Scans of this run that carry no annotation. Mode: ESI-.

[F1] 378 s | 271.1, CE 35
       Ion m/z  Abundance [%]
=============================
         142.1             11
         166.3             33
         180.3              9
         182.2             26
         186.4             63
         188.2              7
         190.4             22
         198.5             27
         202.3             12
         204.4             16
         206.4             15
         208.5             27
         210.6             49
         222.4             38
         224.7             81
         226.5             26
         230.2            100
         250.4             71
         252.3             16
         271.4             15

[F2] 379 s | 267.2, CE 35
       Ion m/z  Abundance [%]
=============================
         150.3             25
         154.1             44
         156.1             13
         158.2              8
         162.4             35
         178.4             36
         180.5             25
         182.3             50
         196.4             16
         198.3             39
         200.4              8
         206.3             26
         216.5             60
         218.5             11
         226.4            100
         230.2             14
         238.2              6
         246.5             63
         248.5              9

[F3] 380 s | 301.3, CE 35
       Ion m/z  Abundance [%]
=============================
         132.1              8
         176.2              8
         196.4             59
         197.2             25
         198.5             50
         216.2             20
         220.3             26
         232.3             10
         233.0              8
         240.5             56
         254.2             27
         260.5             64
         280.4            100
         282.2              9

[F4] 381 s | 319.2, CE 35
       Ion m/z  Abundance [%]
=============================
         118.2              5
         144.5             10
         156.9              6
         166.4              5
         167.1              8
         168.1              8
         170.9             10
         186.2             13
         194.5             27
         202.8             10
         204.4              7
         208.0              5
         214.4             42
         232.6              6
         234.0             24
         238.4              8
         250.1              6
         252.6              9
         254.5              4
         258.3              5
         278.2             16
         298.4            100

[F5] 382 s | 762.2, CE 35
       Ion m/z  Abundance [%]
=============================
         312.2             30
         316.5             17
         335.5             17
         373.3             25
         380.3             25
         381.4             17
         382.4             35
         386.8             44
         398.4             21
         402.4             21
         408.3             18
         417.5             20
         438.0             34
         451.3             17
         462.7             20
         473.5             17
         492.5             18
         502.5             23
         517.5             23
         527.4             17
         557.5             20
         561.3            100
         601.5             39
         635.6             25
         641.6             18
         682.1             17
         697.6             28
         761.9             69

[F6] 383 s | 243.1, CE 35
       Ion m/z  Abundance [%]
=============================
         110.5             10
         134.4              7
         136.2              5
         154.3             37
         158.2              6
         158.8             10
         170.5              7
         178.2             12
         180.5              5
         181.2              7
         182.5             15
         194.5             12
         197.3              9
         198.7              8
         202.2             31
         202.8             17
         213.4              5
         214.3              7
         222.4            100
         224.5             25

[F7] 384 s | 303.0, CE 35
       Ion m/z  Abundance [%]
=============================
         154.3             13
         196.3             41
         198.3              5
         204.7             27
         216.5              6
         238.4              7
         258.6            100
         259.5              7
         266.8              5
         282.3             10

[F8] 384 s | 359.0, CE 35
       Ion m/z  Abundance [%]
=============================
         186.4              7
         194.4              7
         207.1              6
         220.3              5
         226.5             16
         232.4             18
         254.4             74
         256.2             22
         274.3             36
         278.3             22
         290.5              8
         294.5             12
         298.4             66
         299.4             17
         310.5              7
         312.7             28
         315.5              8
         316.5             24
         318.5             76
         319.9              9
         338.5            100
         339.8              9
         340.4             11

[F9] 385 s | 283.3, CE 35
       Ion m/z  Abundance [%]
=============================
         134.4             12
         158.3             13
         174.6             11
         178.3             43
         180.5             18
         182.4             13
         192.5             11
         194.2             11
         198.4             34
         202.2             18
         214.2             15
         215.1             11
         216.5             17
         218.2             26
         218.8              6
         222.3             84
         232.1              5
         234.6             37
         238.4             18
         242.4            100
         262.4             55
         264.3             43
         283.5             20

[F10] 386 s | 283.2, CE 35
       Ion m/z  Abundance [%]
=============================
         128.1             15
         138.6             18
         154.4             15
         158.5             52
         163.4             20
         178.4             90
         194.5             33
         198.4             34
         198.9              8
         214.3             59
         216.3             38
         218.6             14
         222.5             58
         242.4            100
         254.5             23
         262.4             97
         264.5             24

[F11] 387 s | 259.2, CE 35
       Ion m/z  Abundance [%]
=============================
         129.0              8
         134.3             16
         143.8             19
         154.2            100
         156.3             26
         167.5              8
         168.3             26
         174.2             55
         175.6             10
         192.3             13
         193.9              7
         196.4             44
         198.5             49
         210.7              7
         212.4             12
         218.4             50
         238.4             40

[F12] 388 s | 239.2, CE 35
       Ion m/z  Abundance [%]
=============================
         128.2              6
         130.3              6
         132.2              6
         134.4             25
         150.4             14
         154.4             94
         158.1              7
         170.4             29
         171.1              5
         174.3             19
         176.2             12
         177.4              6
         178.8              9
         190.1             37
         190.5              7
         194.5            100
         196.3             53
         198.5             82
         218.4             52
         219.2             14
         220.4              9
         221.0              5
         222.5             36

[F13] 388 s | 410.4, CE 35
       Ion m/z  Abundance [%]
=============================
         130.4             35
         132.4             13
         186.7             13
         200.7             11
         204.2              8
         256.3              9
         278.4             12
         283.3             20
         284.3             10
         294.3              9
         302.4             21
         304.5             19
         305.7              9
         306.5              9
         308.5             18
         310.5             16
         322.5             25
         323.5              9
         326.4             40
         330.4             62
         342.4             14
         346.6             24
         350.3             44
         362.6             10
         369.4             22
         370.4             34
         390.4             85
         410.4            100

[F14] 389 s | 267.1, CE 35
       Ion m/z  Abundance [%]
=============================
         134.1             36
         136.3             17
         142.3             39
         146.6             14
         149.9              9
         160.2             13
         162.4             33
         164.4             27
         177.9              9
         178.5             26
         182.4             66
         191.9             18
         198.5             39
         202.3             13
         202.9             17
         204.6             25
         206.2             76
         216.3             19
         216.7             17
         217.2              9
         218.6             15
         220.2             14
         222.3             39
         226.4             31
         238.3             44
         246.2            100
         247.1              9
         267.2             57

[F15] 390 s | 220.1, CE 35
       Ion m/z  Abundance [%]
=============================
         135.3              7
         153.8              9
         155.4             49
         171.4             58
         172.5             37
         173.5            100
         174.2              7
         179.4              4
         189.4              8
         199.1              5
         199.6             13

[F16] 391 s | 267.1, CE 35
       Ion m/z  Abundance [%]
=============================
         118.2             24
         134.3             27
         138.3             30
         162.3             89
         164.4             33
         168.1             10
         176.2             10
         178.3             46
         180.4             44
         182.2             48
         186.8             15
         198.3             67
         199.0             17
         202.5             27
         206.3             29
         208.1             10
         222.4             24
         226.3            100
         238.4             32
         246.3             48
         246.9             28
         267.4             37

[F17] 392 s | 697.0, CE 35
       Ion m/z  Abundance [%]
=============================
         338.5             19
         348.4             17
         360.4             19
         372.5             18
         376.5             27
         382.6             23
         388.2             16
         404.1             20
         408.4             37
         412.4             28
         414.6             17
         424.8             18
         432.3             41
         446.5             19
         448.4             23
         450.5             22
         452.4             28
         464.4             16
         472.5             19
         490.4             31
         492.5             23
         508.5             25
         512.4             19
         514.5             23
         530.5             16
         636.7             46
         676.6             19
         696.7            100

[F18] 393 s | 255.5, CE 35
       Ion m/z  Abundance [%]
=============================
         104.3             25
         109.2             25
         128.3             25
         152.3             77
         154.3             21
         170.2             52
         171.4             37
         193.5             37
         194.5            100
         195.7             31
         210.5             33
         211.3             27
         214.7             31
         215.4             42
         226.1              6
         235.4             48

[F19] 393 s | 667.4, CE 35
       Ion m/z  Abundance [%]
=============================
         254.6            100
         255.6              5
         428.6             10
         667.1             53

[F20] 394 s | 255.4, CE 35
       Ion m/z  Abundance [%]
=============================
         254.3             62
         254.8             75
         255.7            100

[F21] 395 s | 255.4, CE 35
       Ion m/z  Abundance [%]
=============================
         102.3             18
         104.2             12
         110.4             58
         120.1             37
         122.2             40
         130.3             12
         132.1             16
         136.3             39
         140.1              5
         142.7             72
         148.0             63
         150.3             44
         164.2             25
         166.1             18
         170.4             67
         171.1              7
         172.5             84
         194.2             25
         194.8             37
         214.6             88
         234.6             51
         235.7             11
         236.4             14
         255.4            100

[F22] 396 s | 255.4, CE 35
       Ion m/z  Abundance [%]
=============================
         120.1             15
         142.4             60
         147.1             16
         150.2             40
         152.3             76
         154.5             46
         157.1             23
         164.6             35
         166.2             41
         170.4            100
         171.1             27
         186.3             38
         190.5             32
         193.1              9
         194.3             79
         207.0             11
         210.5             57
         214.3             76
         226.2              9
         226.8              6
         234.3             94
         235.2             10
         236.4             46
         255.5             37

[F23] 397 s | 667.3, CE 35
       Ion m/z  Abundance [%]
=============================
         254.6            100

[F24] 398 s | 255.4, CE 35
       Ion m/z  Abundance [%]
=============================
         104.4             19
         142.0             33
         144.2             27
         146.1             15
         150.2             23
         152.4             35
         162.3             19
         166.4             19
         170.3             67
         171.2             12
         182.4             42
         186.4             12
         192.4             19
         194.2             10
         194.9              8
         208.3             15
         209.1             17
         210.3             19
         210.8             19
         214.4             52
         215.1             12
         234.4            100
         255.4             96

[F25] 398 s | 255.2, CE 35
       Ion m/z  Abundance [%]
=============================
         108.3              8
         120.3              8
         130.4              8
         140.1             18
         142.3             35
         146.6             12
         150.4             15
         151.1             17
         152.2             41
         157.2             17
         164.8             14
         170.3            100
         171.2             26
         174.1              7
         175.0              8
         186.4             40
         194.6             64
         206.3              7
         208.3             15
         214.4             88
         226.7              8
         234.3             69
         236.3              8

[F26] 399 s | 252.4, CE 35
       Ion m/z  Abundance [%]
=============================
         136.3             11
         140.3             13
         144.3              9
         146.1              8
         148.3             18
         150.6              5
         160.6             13
         166.3              6
         168.4             24
         204.4             14
         205.5             14
         206.6              6
         211.6             15
         213.5             13
         232.4             46
         233.1              5
         252.4            100

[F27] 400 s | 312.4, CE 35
       Ion m/z  Abundance [%]
=============================
         150.5              5
         183.2             10
         188.4              5
         204.3             25
         208.3             18
         223.9             11
         228.4              7
         251.1             12
         252.4             19
         254.8              7
         263.7              6
         267.1              4
         272.5             12
         283.3              7
         284.5              5
         292.5             20
         312.5            100

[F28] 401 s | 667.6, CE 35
       Ion m/z  Abundance [%]
=============================
         254.5            100
         255.7             12

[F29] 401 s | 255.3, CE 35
       Ion m/z  Abundance [%]
=============================
         104.4             10
         124.4             24
         142.4             84
         150.3             12
         150.8             16
         152.4             20
         162.3             14
         170.4             84
         190.4             10
         193.9             42
         204.1              8
         206.4             10
         208.3              8
         214.4            100
         255.0             24

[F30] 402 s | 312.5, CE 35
       Ion m/z  Abundance [%]
=============================
         116.5              7
         124.4              8
         136.0             16
         140.4              9
         160.4             12
         164.3             25
         168.0              7
         176.3             15
         178.5             35
         182.3             12
         183.1             12
         184.1             36
         188.5             26
         197.2              6
         208.5             10
         222.1             11
         224.3             26
         232.6             39
         244.5             39
         252.3             24
         254.3             18
         272.4             45
         273.1              8
         275.4             35
         276.2              5
         276.8              6
         292.7             41
         312.5            100

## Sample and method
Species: Mus musculus
Instrument: ABI Sciex 5500 QTrap
Method: EMS with IDA, negative mode, C18
Material: embryonic eye lens
Genotype: Gpx4 knockout
Time: embryonic day 18.5
Run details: chromatography: Reversed phase; Thermo Accucore C18 (100 x 4.6mm, 2um); sample source: Eye lens tissue
Project: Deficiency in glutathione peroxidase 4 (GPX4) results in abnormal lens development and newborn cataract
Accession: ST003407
